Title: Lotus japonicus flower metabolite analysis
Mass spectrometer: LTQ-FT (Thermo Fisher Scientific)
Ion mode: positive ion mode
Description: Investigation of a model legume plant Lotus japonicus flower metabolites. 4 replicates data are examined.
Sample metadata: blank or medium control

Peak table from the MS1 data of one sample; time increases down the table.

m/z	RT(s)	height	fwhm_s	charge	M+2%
207.159	2339	6.1e3	8	-	-
249.206	2342	4.4e4	5	-	-
266.229	2342	4.6e3	11	-	-
217.105	2343	9.3e3	6	-	-
207.159	2344	7.6e3	5	-	-
224.186	2344	6.6e3	5	-	-
271.188	2345	3.4e4	8	-	-
217.105	2345	7.0e3	4	-	-
294.260	2346	9.3e3	11	-	-
266.233	2348	4.8e4	15	-	-
300.202	2348	2.5e4	12	-	-
345.231	2349	4.4e3	4	-	-
392.287	2349	3.2e3	4	-	-
249.206	2350	4.0e4	4	-	-
217.105	2350	6.4e3	5	-	-
224.186	2352	4.6e3	5	-	-
285.211	2353	4.6e4	3	-	-
324.207	2354	2.3e3	6	-	-
252.216	2355	7.0e4	3	-	-
329.237	2355	2.0e4	9	-	-
372.259	2355	2.7e4	15	-	-
392.287	2356	2.6e3	4	-	-
271.188	2361	3.6e4	11	-	-
266.233	2363	5.6e4	5	-	-
271.188	2365	3.4e4	5	-	-
240.180	2365	1.5e4	5	-	-
327.200	2367	2.2e4	3	-	-
217.105	2367	8.7e3	23	-	-
266.232	2368	4.8e4	4	-	-
285.209	2369	4.2e4	3	-	-
345.229	2369	1.5e4	3	-	-
324.208	2370	2.3e4	3	-	-
372.259	2370	2.6e4	13	-	-
261.131	2370	1.4e4	7	-	-
266.232	2371	5.0e4	6	-	-
284.203	2371	4.6e3	8	-	-
224.186	2372	6.9e3	30	-	-
229.142	2373	5.6e4	4	-	-
284.207	2373	6.7e4	24	-	-
432.282	2374	1.5e4	3	-	-
